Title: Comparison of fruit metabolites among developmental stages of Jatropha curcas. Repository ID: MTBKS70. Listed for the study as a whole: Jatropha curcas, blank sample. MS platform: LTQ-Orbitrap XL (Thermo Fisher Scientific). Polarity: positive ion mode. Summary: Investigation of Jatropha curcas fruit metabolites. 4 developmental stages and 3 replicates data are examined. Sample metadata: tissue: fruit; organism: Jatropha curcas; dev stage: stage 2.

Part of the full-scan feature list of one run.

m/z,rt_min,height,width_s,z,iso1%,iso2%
132.065,11.37,6.8e4,22,-,-,-
282.118,11.41,1.1e5,31,-,-,-
553.261,11.41,8.0e4,94,-,-,-
254.087,11.44,1.5e5,34,-,-,-
172.060,11.44,8.5e4,16,-,-,-
232.129,11.47,1.1e5,14,-,-,-
250.050,11.47,1.1e5,99,-,-,-
107.599,11.50,2.2e5,15,-,-,-
219.050,11.50,1.5e5,31,1,10,-
205.064,11.50,7.5e4,13,-,-,-
189.123,11.57,2.7e5,13,-,-,-
130.602,11.57,1.7e5,15,-,-,-
630.288,11.57,6.9e4,14,-,-,-
260.197,11.60,3.1e5,14,1,11,-
260.160,11.60,1.7e5,11,-,-,-
183.042,11.60,1.7e5,10,2,24,-
361.064,11.60,1.6e5,10,-,-,-
264.071,11.60,1.3e5,9,-,-,-
116.053,11.60,8.5e4,156,-,-,-
513.104,11.62,4.3e5,9,1,23,-
190.071,11.62,4.2e5,10,1,7,-
229.155,11.62,3.5e5,50,1,15,-
233.149,11.62,2.9e5,10,-,-,-
247.129,11.62,2.1e5,18,1,11,-
315.040,11.62,1.9e5,10,-,-,-
264.050,11.62,1.8e5,10,-,-,-
162.529,11.62,1.3e5,10,-,-,-
757.173,11.62,1.3e5,7,-,-,-
133.049,11.62,1.2e5,10,-,-,-
511.574,11.62,1.1e5,7,-,-,-
386.085,11.62,1.0e5,9,-,-,-
129.055,11.62,9.6e4,30,-,-,-
361.046,11.62,9.5e4,10,-,-,-
421.121,11.62,9.2e4,10,-,-,-
171.534,11.62,9.1e4,10,-,-,-
113.036,11.62,8.4e4,9,-,-,-
246.074,11.62,7.7e4,9,-,-,-
345.001,11.62,7.0e4,10,-,-,-
139.050,11.62,6.7e4,9,-,-,-
147.065,11.65,2.0e5,14,-,-,-
245.081,11.65,1.1e5,9,-,-,-
306.166,11.65,8.5e4,11,-,-,-
387.061,11.68,9.7e4,9,-,-,-
784.272,11.71,1.2e5,7,-,-,-
304.150,11.71,9.0e4,20,-,-,-
749.234,11.71,7.0e4,7,-,-,-
193.068,11.74,6.9e5,9,-,-,-
385.128,11.74,2.3e5,9,-,-,-
132.105,11.74,1.4e5,9,-,-,-
132.106,11.74,7.1e4,7,-,-,-
227.164,11.74,7.0e4,48,-,-,-
188.121,11.77,7.0e4,9,-,-,-
347.192,11.80,2.2e5,9,-,-,-
512.161,11.80,2.0e5,9,1,17,-
246.145,11.80,1.1e5,11,-,-,-
175.108,11.80,9.5e4,11,-,-,-
276.101,11.80,9.3e4,9,-,-,-
314.144,11.80,8.7e4,7,-,-,-
230.024,11.83,5.0e5,16,1,7,-
249.055,11.83,3.4e5,16,1,9,-
165.054,11.83,2.0e5,5,-,-,-
248.034,11.83,1.2e5,15,-,-,-
448.240,11.83,1.2e5,7,-,-,-
188.997,11.83,1.0e5,15,-,-,-
334.161,11.83,8.7e4,11,-,-,-
339.086,11.83,7.6e4,11,-,-,-
279.029,11.86,5.9e5,11,1,9,4
321.076,11.86,4.3e5,11,1,11,-
261.018,11.86,1.2e5,11,-,-,-
441.082,11.86,1.1e5,11,-,-,-
297.039,11.86,1.0e5,13,-,-,-
310.139,11.86,1.0e5,7,-,-,-
283.129,11.86,9.4e4,9,-,-,-
120.021,11.86,8.1e4,15,-,-,-
227.139,11.86,7.1e4,18,-,-,-
320.181,11.89,3.2e5,9,-,-,-
207.008,11.89,1.3e5,16,-,-,-
180.124,11.89,1.2e5,9,-,-,-
213.980,11.89,9.2e4,13,-,-,-
101.023,11.89,7.9e4,13,-,-,-
292.145,11.89,6.9e4,9,-,-,-
119.034,11.89,6.8e4,11,-,-,-
188.055,11.92,5.9e5,18,1,8,-
260.160,11.92,3.1e5,11,1,15,-
161.081,11.92,2.6e5,11,-,-,-
247.165,11.92,1.4e5,9,-,-,-
143.070,11.92,1.1e5,13,-,-,-
170.045,11.92,1.1e5,13,-,-,-
323.055,11.92,9.0e4,16,-,-,-
297.108,11.92,7.1e4,9,-,-,-
276.155,11.95,1.5e5,11,-,-,-
419.213,11.95,7.5e4,13,-,-,-
237.090,11.98,1.1e5,11,-,-,-
829.282,11.98,7.8e4,9,-,-,-
385.255,11.98,7.2e4,9,-,-,-
318.166,12.01,2.1e5,9,-,-,-
258.145,12.01,1.9e5,11,1,15,-
545.944,12.01,7.6e4,27,-,-,-
233.149,12.04,4.5e5,9,1,12,-
133.105,12.04,2.7e5,7,-,-,-
233.113,12.04,1.8e5,9,-,-,-
227.035,12.04,8.7e4,39,-,-,-
209.024,12.04,8.0e4,41,-,-,-
269.081,12.07,1.5e5,28,-,-,-
288.155,12.07,1.4e5,14,-,-,-
357.165,12.07,1.1e5,11,-,-,-
446.151,12.07,1.0e5,9,-,-,-
430.157,12.07,9.1e4,7,-,-,-
304.150,12.07,7.8e4,9,-,-,-
514.155,12.07,7.6e4,9,-,-,-
165.055,12.10,5.0e5,7,1,8,-
330.118,12.10,2.2e5,9,1,13,-
136.076,12.10,1.6e5,9,-,-,-
348.176,12.10,1.6e5,11,1,15,-
300.108,12.10,9.9e4,14,-,-,-
209.126,12.10,7.2e4,7,-,-,-
246.145,12.13,7.8e4,11,-,-,-
161.597,12.13,6.6e4,9,-,-,-
376.171,12.16,7.9e4,9,-,-,-
264.101,12.16,6.8e4,12,-,-,-
307.186,12.19,3.4e5,9,-,-,-
130.086,12.19,1.6e5,16,-,-,-
338.145,12.19,7.9e4,7,-,-,-
448.204,12.19,6.6e4,7,-,-,-
247.129,12.22,5.2e5,10,1,10,-
206.102,12.22,5.0e5,12,1,7,-
333.082,12.22,2.1e5,12,1,12,-
464.176,12.22,1.9e5,9,1,16,-
229.118,12.22,1.5e5,12,-,-,-
221.150,12.22,1.3e5,10,-,-,-
133.099,12.22,9.5e4,10,-,-,-
132.104,12.25,2.9e5,9,-,-,-
288.203,12.25,1.8e5,10,1,13,-
419.214,12.25,1.8e5,7,-,-,-
290.171,12.25,1.4e5,10,-,-,-
164.074,12.25,1.4e5,10,-,-,-
121.602,12.25,1.3e5,10,-,-,-
132.097,12.25,1.2e5,10,-,-,-
163.595,12.25,1.2e5,10,-,-,-
144.605,12.25,7.0e4,8,-,-,-
127.039,12.28,3.6e5,85,-,-,-
159.113,12.28,1.1e5,8,-,-,-
626.229,12.28,6.8e4,16,-,-,-
241.155,12.30,5.0e5,44,-,-,-
233.024,12.30,3.0e5,10,-,-,-
512.161,12.30,2.1e5,7,-,-,-
121.520,12.30,8.9e4,8,-,-,-
991.335,12.30,8.2e4,8,1,41,-
349.071,12.30,8.1e4,8,-,-,-
233.113,12.30,8.0e4,16,-,-,-
317.182,12.30,7.6e4,17,-,-,-
278.125,12.30,7.0e4,7,-,-,-
228.008,12.33,2.8e5,17,1,7,-
247.039,12.33,8.8e4,17,-,-,-
316.150,12.36,1.5e5,12,1,13,-
136.062,12.39,5.7e5,9,-,-,-
658.381,12.39,9.4e4,9,-,-,-
762.232,12.39,7.5e4,10,-,-,-
215.103,12.39,7.0e4,17,-,-,-
268.094,12.42,2.8e5,10,-,-,-
253.128,12.42,2.7e5,14,1,14,-
268.124,12.42,1.1e5,9,1,30,-
608.241,12.42,1.1e5,7,-,-,-
500.210,12.42,8.5e4,9,-,-,-
268.131,12.42,7.1e4,7,-,-,-
270.155,12.45,1.6e5,14,-,-,-
318.166,12.45,1.5e5,9,-,-,-
303.166,12.45,9.0e4,11,-,-,-
177.034,12.48,4.5e5,21,-,-,-
204.027,12.48,2.7e5,41,-,-,-
384.098,12.48,2.6e5,16,3,43,-
176.032,12.48,1.8e5,41,-,-,-
174.118,12.48,1.6e5,9,-,-,-
250.051,12.48,1.5e5,39,-,-,-
237.087,12.48,8.7e4,11,-,-,-
353.155,12.48,7.1e4,7,-,-,-
348.176,12.51,3.2e5,7,1,15,-
358.171,12.51,2.6e5,7,1,16,-
600.178,12.51,2.2e5,11,1,27,-
230.642,12.51,1.7e5,7,-,-,-
179.091,12.51,1.5e5,11,-,-,-
161.081,12.51,1.2e5,12,-,-,-
235.081,12.51,9.6e4,9,-,-,-
355.029,12.51,7.9e4,20,-,-,-
190.144,12.51,7.5e4,9,-,-,-
534.109,12.51,7.1e4,13,-,-,-
449.069,12.54,2.0e5,9,-,-,-
575.643,12.54,1.1e5,9,-,-,-
306.166,12.54,9.4e4,7,-,-,-
278.117,12.54,7.2e4,7,-,-,-
191.103,12.57,3.0e5,13,-,-,-
976.452,12.57,1.6e5,27,2,110,-
328.160,12.57,1.3e5,13,-,-,-
404.048,12.57,1.3e5,14,-,-,-
311.124,12.57,1.1e5,11,-,-,-
221.095,12.57,1.1e5,9,-,-,-
333.177,12.57,9.0e4,11,-,-,-
346.161,12.57,6.7e4,11,-,-,-
355.063,12.60,5.3e5,26,-,-,-
261.144,12.60,4.5e5,9,1,10,-
